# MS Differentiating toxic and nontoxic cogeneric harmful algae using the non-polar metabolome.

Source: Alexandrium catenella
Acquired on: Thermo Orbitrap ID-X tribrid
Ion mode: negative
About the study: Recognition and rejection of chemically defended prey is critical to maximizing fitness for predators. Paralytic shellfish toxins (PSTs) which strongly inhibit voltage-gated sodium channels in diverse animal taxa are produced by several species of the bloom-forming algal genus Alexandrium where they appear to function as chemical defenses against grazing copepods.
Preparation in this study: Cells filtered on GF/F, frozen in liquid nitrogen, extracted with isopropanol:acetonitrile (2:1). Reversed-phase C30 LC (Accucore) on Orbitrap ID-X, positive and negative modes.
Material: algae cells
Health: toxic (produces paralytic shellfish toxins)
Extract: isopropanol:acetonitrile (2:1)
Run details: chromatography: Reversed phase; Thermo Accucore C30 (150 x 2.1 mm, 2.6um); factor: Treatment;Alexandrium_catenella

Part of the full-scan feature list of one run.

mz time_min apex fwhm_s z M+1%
447.221 1.79 8.4e4 5 - -
155.865 1.79 7.3e4 6 - -
199.805 1.80 4.0e5 3 - -
393.172 1.80 1.7e5 6 1 26
805.326 1.81 2.1e5 6 1 46
1053.510 1.81 9.2e4 14 - -
520.350 1.81 7.4e4 6 - -
481.258 1.81 1.7e5 5 1 27
383.259 1.82 3.6e5 6 1 25
656.401 1.82 1.7e5 6 1 45
741.260 1.82 9.0e4 5 - -
731.365 1.82 8.5e4 7 - -
1021.502 1.82 8.1e4 14 - -
341.269 1.82 7.8e4 5 - -
608.380 1.83 3.5e5 6 1 46
857.433 1.83 1.3e5 14 - -
571.288 1.83 1.1e5 7 - -
367.285 1.83 8.9e4 6 - -
241.011 1.83 8.8e4 39 - -
192.989 1.83 8.7e4 22 - -
268.986 1.83 8.3e4 13 - -
435.007 1.83 8.0e4 44 - -
507.274 1.84 1.6e5 6 1 31
337.029 1.84 7.3e4 16 - -
564.375 1.85 2.7e5 6 1 32
671.200 1.85 1.2e5 7 - -
194.989 1.85 8.8e4 16 - -
276.992 1.85 8.3e4 35 - -
909.449 1.85 7.8e4 6 - -
651.026 1.85 7.2e4 45 - -
209.004 1.85 7.2e4 11 - -
367.216 1.85 6.9e4 6 - -
756.433 1.85 6.9e4 7 - -
861.434 1.86 2.6e5 6 1 51
713.951 1.86 1.6e5 8 - -
784.994 1.86 1.1e5 4 - -
576.375 1.86 9.7e4 5 - -
898.971 1.87 1.2e5 3 - -
1049.533 1.87 1.0e5 11 - -
283.171 1.87 1.0e5 4 - -
441.265 1.87 7.8e4 5 - -
313.239 1.87 7.5e4 7 - -
609.328 1.88 1.7e5 5 1 53
159.975 1.88 1.2e5 13 - -
826.460 1.88 1.0e5 4 1 43
419.302 1.88 9.6e4 5 - -
358.994 1.88 8.7e4 28 - -
891.457 1.89 8.0e4 7 - -
1079.197 1.89 6.9e4 3 - -
295.228 1.90 1.1e5 4 - -
923.465 1.90 8.3e4 6 - -
889.441 1.90 7.4e4 9 - -
711.487 1.91 1.8e5 3 1 29
1263.360 1.91 1.5e5 5 1 95
699.357 1.91 1.2e5 6 1 46
767.493 1.91 1.1e5 3 1 55
713.503 1.91 1.0e5 3 - -
451.039 1.91 7.7e4 14 - -
935.465 1.91 7.1e4 7 - -
629.225 1.92 1.2e5 6 1 47
439.125 1.92 1.1e5 4 - -
299.099 1.92 9.3e4 14 - -
969.433 1.92 9.1e4 2 - -
717.396 1.92 8.9e4 4 - -
979.381 1.92 8.1e4 4 1 75
427.286 1.93 4.2e5 5 1 32
397.238 1.93 8.7e4 5 - -
367.231 1.93 4.0e5 4 - -
737.172 1.93 2.7e5 6 1 49
264.161 1.93 2.7e5 8 1 19
679.407 1.93 2.5e5 4 1 52
383.223 1.93 2.2e5 3 - -
681.419 1.93 1.4e5 4 - -
1293.371 1.93 1.4e5 4 1 128
1247.365 1.93 1.2e5 4 1 106
721.450 1.93 1.1e5 2 - -
673.188 1.93 1.0e5 4 - -
783.163 1.93 9.6e4 4 - -
659.155 1.93 8.5e4 6 - -
381.247 1.93 8.3e4 3 - -
373.111 1.94 3.4e5 3 - -
170.833 1.94 2.7e5 3 - -
407.187 1.94 2.0e5 7 1 26
707.435 1.94 2.0e5 2 1 54
168.836 1.94 1.7e5 3 - -
172.830 1.94 1.5e5 3 - -
425.327 1.94 1.3e5 8 - -
483.274 1.94 1.2e5 5 1 28
747.409 1.94 9.8e4 6 - -
483.009 1.94 8.6e4 46 - -
455.244 1.94 7.7e4 4 - -
453.181 1.94 7.5e4 5 - -
597.017 1.94 7.1e4 35 - -
297.222 1.94 7.0e4 4 - -
969.556 1.95 4.0e5 4 1 59
897.372 1.95 3.1e5 3 1 74
197.808 1.95 2.5e5 3 - -
536.345 1.95 2.3e5 6 1 31
402.114 1.95 2.1e5 4 - -
195.811 1.95 2.1e5 4 - -
199.805 1.95 1.1e5 3 - -
739.394 1.95 9.5e4 6 1 51
672.185 1.96 3.0e5 6 - -
1299.541 1.96 2.9e5 3 1 86
392.085 1.96 1.4e5 3 - -
1051.549 1.96 6.9e4 24 - -
417.211 1.97 2.4e5 8 - -
1158.551 1.97 2.1e5 3 1 95
299.259 1.98 1.1e5 5 - -
229.196 1.98 8.3e4 5 - -
588.375 1.99 2.0e5 4 1 33
888.969 1.99 8.1e4 4 - -
718.954 1.99 8.0e4 7 - -
429.286 2.00 1.2e5 5 1 38
173.435 2.00 1.2e5 11 - -
1654.089 2.00 1.2e5 4 1 127
648.344 2.00 9.0e4 6 - -
332.998 2.00 8.8e4 27 - -
1480.903 2.00 8.4e4 3 - -
544.290 2.00 7.3e4 3 - -
1091.720 2.00 6.9e4 6 - -
524.337 2.01 4.1e5 6 1 32
699.381 2.01 3.7e5 5 1 35
369.243 2.01 2.7e5 3 1 23
476.302 2.01 2.0e5 4 1 20
659.401 2.01 1.3e5 6 1 26
1513.099 2.01 1.1e5 3 1 107
771.396 2.02 1.1e5 5 1 51
1937.070 2.02 9.6e4 3 - -
445.260 2.02 9.3e4 3 - -
1235.215 2.02 9.0e4 4 2 141
664.323 2.02 8.2e4 6 - -
709.384 2.03 3.7e5 6 1 45
629.348 2.03 2.9e5 6 1 46
397.332 2.03 2.5e5 6 - -
1305.711 2.03 2.4e5 4 2 101
990.532 2.03 1.4e5 3 2 148
1621.390 2.03 8.4e4 3 - -
213.015 2.03 7.1e4 7 - -
1621.891 2.03 6.8e4 4 - -
692.459 2.04 2.6e5 4 1 40
395.244 2.04 2.3e5 3 1 24
580.339 2.04 1.8e5 3 1 39
720.400 2.04 1.7e5 3 1 41
689.246 2.04 1.4e5 3 1 42
717.422 2.04 1.4e5 3 1 53
271.228 2.04 1.3e5 4 - -
671.418 2.04 7.9e4 6 - -
711.315 2.04 7.1e4 3 - -
505.303 2.05 3.4e5 4 1 29
333.220 2.05 3.2e5 4 1 21
450.359 2.05 1.7e5 4 1 40
618.385 2.05 1.3e5 7 - -
887.480 2.05 1.2e5 8 - -
705.241 2.05 1.1e5 4 - -
239.060 2.05 1.1e5 5 - -
785.410 2.05 8.9e4 6 - -
395.317 2.05 7.6e4 11 - -
646.417 2.05 7.0e4 3 - -
883.452 2.05 7.0e4 6 - -
743.341 2.05 1.5e5 4 1 50
413.270 2.05 1.5e5 5 - -
678.363 2.05 1.3e5 4 - -
383.328 2.06 4.3e5 3 1 23
734.186 2.06 3.0e5 4 1 34
339.290 2.06 1.5e5 4 - -
863.483 2.06 1.0e5 6 1 67
885.465 2.06 7.5e4 7 - -
695.380 2.06 7.2e4 12 - -
692.344 2.07 1.1e5 4 - -
670.417 2.07 1.0e5 6 - -
1103.639 2.07 8.7e4 3 - -
665.325 2.08 3.7e5 4 1 38
756.490 2.08 3.5e5 4 1 39
1083.490 2.08 1.4e5 3 1 96
547.022 2.08 1.1e5 6 - -
1315.535 2.08 1.1e5 5 1 106
963.496 2.08 9.3e4 3 - -
679.020 2.08 7.6e4 7 - -
699.357 2.08 7.4e4 10 - -
1269.530 2.09 4.4e5 6 1 91
469.285 2.09 4.3e5 3 1 22
381.247 2.09 3.3e5 4 1 24
939.383 2.09 2.9e5 3 1 60
1113.464 2.09 2.5e5 2 1 66
257.213 2.09 1.7e5 7 - -
367.231 2.09 1.6e5 4 - -
845.472 2.09 1.5e5 9 - -
875.444 2.09 1.1e5 5 - -
1565.964 2.09 1.1e5 24 - -
841.438 2.09 9.9e4 8 - -
419.295 2.09 9.6e4 3 - -
401.254 2.09 8.7e4 5 - -
809.436 2.09 8.6e4 5 - -
619.019 2.09 7.9e4 29 - -
684.171 2.09 7.9e4 3 - -
909.409 2.09 7.3e4 2 - -
1279.355 2.10 3.6e5 3 1 93
375.236 2.10 3.1e5 4 - -
699.194 2.10 3.1e5 7 1 58
707.161 2.10 2.6e5 3 1 34
610.473 2.10 2.2e5 3 1 20
513.311 2.10 1.8e5 4 1 33
847.452 2.10 1.8e5 3 1 69
401.235 2.10 1.8e5 4 - -
790.511 2.10 1.2e5 3 1 46
773.414 2.10 1.1e5 7 1 51
531.319 2.10 1.1e5 4 - -
493.070 2.10 8.1e4 7 - -
174.828 2.10 7.3e4 6 - -
369.301 2.10 7.3e4 9 - -
449.023 2.10 7.0e4 23 - -
489.278 2.11 3.4e5 4 1 28
859.451 2.11 3.2e5 5 1 46
172.830 2.11 1.6e5 7 - -
401.164 2.11 1.4e5 2 - -
458.162 2.11 1.4e5 4 - -
557.336 2.11 1.2e5 5 - -
374.239 2.11 1.0e5 3 - -
421.239 2.11 9.6e4 3 - -
172.832 2.11 9.1e4 5 - -
675.150 2.11 8.8e4 3 - -
170.833 2.12 3.6e5 6 - -
195.811 2.12 1.3e5 6 - -
160.974 2.12 9.3e4 8 - -
368.999 2.12 9.1e4 27 - -
174.829 2.12 8.9e4 4 - -
199.805 2.12 8.1e4 6 - -
775.431 2.12 7.0e4 5 - -
847.488 2.13 4.3e5 5 1 46
489.260 2.13 3.8e5 4 1 26
711.501 2.13 3.2e5 3 1 53
159.975 2.13 2.8e5 7 - -
871.565 2.13 2.4e5 3 1 42
662.346 2.13 2.2e5 5 - -
168.836 2.13 2.1e5 7 - -
719.257 2.13 2.0e5 5 1 53
423.291 2.13 1.9e5 7 1 39
791.426 2.13 1.6e5 4 - -
879.478 2.13 1.5e5 9 1 56
197.808 2.13 1.4e5 6 - -
639.388 2.13 1.3e5 3 - -
1272.535 2.13 1.2e5 3 - -
401.270 2.13 8.4e4 6 - -
938.996 2.13 8.1e4 4 - -
875.560 2.13 7.6e4 3 - -
499.004 2.13 7.6e4 8 - -
513.020 2.13 7.5e4 20 - -
537.018 2.13 7.4e4 47 - -
417.017 2.13 7.3e4 22 - -
684.433 2.14 3.7e5 3 1 35
749.425 2.14 1.5e5 4 1 59
854.543 2.14 1.4e5 3 1 54
719.140 2.14 1.1e5 4 - -
437.023 2.14 1.1e5 13 - -
285.208 2.14 8.7e4 4 - -
710.505 2.14 8.5e4 2 - -
427.343 2.14 8.2e4 6 - -
501.036 2.14 8.0e4 24 - -
353.004 2.14 7.3e4 24 - -
433.012 2.14 7.0e4 24 - -
987.496 2.15 3.4e5 3 1 47
511.269 2.15 3.3e5 4 1 32
833.437 2.15 2.6e5 4 1 53
811.533 2.15 2.4e5 2 1 61
475.268 2.15 2.2e5 4 1 28
447.276 2.15 2.0e5 4 1 40
429.286 2.15 1.4e5 6 - -
411.348 2.15 1.4e5 6 - -
395.263 2.15 1.1e5 8 - -
413.210 2.15 1.0e5 3 - -
540.324 2.15 8.7e4 4 - -
453.359 2.15 7.9e4 14 - -
501.196 2.15 7.8e4 4 - -
1305.711 2.16 3.8e5 3 1 104
720.352 2.16 1.7e5 5 1 57
501.267 2.16 1.5e5 4 - -
967.544 2.16 1.3e5 6 - -
691.427 2.16 1.3e5 3 1 43
564.108 2.16 1.1e5 3 - -
487.020 2.16 1.0e5 26 - -
1937.068 2.16 1.0e5 2 - -
387.026 2.16 9.9e4 31 - -
863.536 2.16 7.5e4 6 - -
395.247 2.17 4.2e5 4 1 37
409.332 2.17 1.3e5 4 - -
665.403 2.17 1.1e5 3 - -
663.350 2.17 1.1e5 4 - -
377.237 2.17 9.9e4 3 - -
383.014 2.17 8.3e4 6 - -
877.462 2.17 7.3e4 8 - -
271.228 2.17 3.5e5 3 - -
299.099 2.17 2.3e5 23 - -
757.438 2.17 1.6e5 4 1 39
879.431 2.17 1.1e5 5 - -
903.440 2.17 9.4e4 3 - -
226.995 2.17 9.4e4 34 - -
620.401 2.17 9.3e4 4 - -
715.189 2.17 7.6e4 3 - -
795.274 2.18 3.4e5 4 1 41
399.254 2.18 3.3e5 3 1 25
367.264 2.18 2.8e5 3 1 24
866.510 2.18 2.7e5 12 - -
918.990 2.18 2.5e5 3 - -
966.541 2.18 1.8e5 10 - -
564.345 2.18 1.6e5 6 1 52
455.014 2.18 1.1e5 18 - -
959.501 2.18 1.0e5 6 - -
605.315 2.18 9.0e4 2 - -
988.963 2.18 8.9e4 5 - -
994.938 2.18 8.0e4 5 - -
403.001 2.18 7.7e4 15 - -
326.988 2.18 7.0e4 5 - -
1190.738 2.18 7.0e4 3 - -
320.998 2.18 6.8e4 19 - -
739.431 2.19 4.2e5 4 1 46
439.274 2.19 2.9e5 3 - -
691.398 2.19 2.3e5 3 1 35
961.517 2.19 1.9e5 4 1 48
755.425 2.19 1.7e5 3 1 52
815.404 2.19 1.2e5 3 - -
519.027 2.19 8.8e4 17 - -
319.002 2.19 7.3e4 24 - -
653.406 2.19 7.0e4 3 - -
888.484 2.19 6.8e4 14 - -
248.996 2.19 6.8e4 3 - -
369.207 2.20 4.1e5 4 1 27
935.484 2.20 2.8e5 3 1 56
441.301 2.20 2.3e5 4 1 33
301.217 2.20 2.2e5 3 - -
863.483 2.20 1.8e5 2 - -
413.339 2.20 1.6e5 5 - -
769.414 2.20 1.6e5 3 1 60
628.367 2.20 1.5e5 4 - -
459.312 2.20 1.2e5 3 - -
767.425 2.20 7.9e4 3 - -
176.998 2.20 7.6e4 23 - -
499.020 2.20 7.1e4 6 - -
333.018 2.20 7.0e4 25 - -
489.278 2.21 2.8e5 4 1 40
500.360 2.21 1.1e5 3 - -
864.548 2.21 9.3e4 18 1 56
783.454 2.21 9.0e4 4 - -
521.361 2.21 8.3e4 2 - -
689.411 2.21 7.9e4 5 - -
344.080 2.21 7.8e4 3 - -
415.021 2.21 6.8e4 69 - -
563.343 2.22 3.5e5 4 - -
803.426 2.22 2.1e5 4 1 52
948.585 2.22 2.0e5 3 - -
483.300 2.22 1.7e5 3 - -
867.513 2.22 1.4e5 14 - -
862.532 2.22 1.3e5 11 - -
881.450 2.22 1.3e5 3 - -
818.948 2.22 1.1e5 4 - -
893.494 2.22 7.1e4 9 - -
429.265 2.23 4.3e5 3 1 24
493.358 2.23 2.2e5 4 1 29
520.387 2.23 1.3e5 2 - -
354.220 2.23 1.1e5 3 - -
505.011 2.23 9.6e4 11 - -
391.001 2.23 9.3e4 27 - -
451.002 2.23 7.5e4 15 - -
818.543 2.24 3.8e5 4 1 49
1379.811 2.24 2.4e5 3 1 70
365.236 2.24 2.1e5 3 - -
259.002 2.24 1.7e5 16 - -
727.226 2.24 1.7e5 3 - -
895.447 2.24 1.6e5 4 1 65
341.004 2.24 1.3e5 22 - -
899.462 2.24 1.2e5 13 1 59
747.289 2.24 1.0e5 3 1 41
1053.108 2.24 1.0e5 2 - -
1044.935 2.24 8.4e4 4 - -
250.995 2.24 7.5e4 16 - -
911.442 2.25 2.7e5 4 1 43
699.195 2.25 2.6e5 3 1 50
239.060 2.25 2.3e5 4 - -
737.415 2.25 2.1e5 4 1 36
957.432 2.25 1.6e5 4 1 62
345.104 2.25 1.5e5 22 - -
581.140 2.25 1.3e5 4 - -
1025.490 2.25 8.7e4 7 - -
893.431 2.25 7.2e4 3 - -
377.142 2.25 7.1e4 3 - -
815.415 2.25 6.9e4 3 1 76
782.470 2.26 1.9e5 3 1 58
659.401 2.26 1.5e5 3 1 47
467.375 2.26 1.3e5 7 - -
313.079 2.26 9.1e4 3 - -
670.417 2.26 8.9e4 4 - -
473.005 2.26 8.7e4 10 - -
942.439 2.26 8.7e4 4 - -
779.438 2.26 8.0e4 3 - -
1015.528 2.26 7.1e4 4 - -
478.391 2.27 4.3e5 3 1 38
833.425 2.27 2.7e5 6 1 48
1033.538 2.27 2.2e5 7 1 59
800.532 2.27 1.5e5 3 - -
776.411 2.27 1.5e5 3 - -
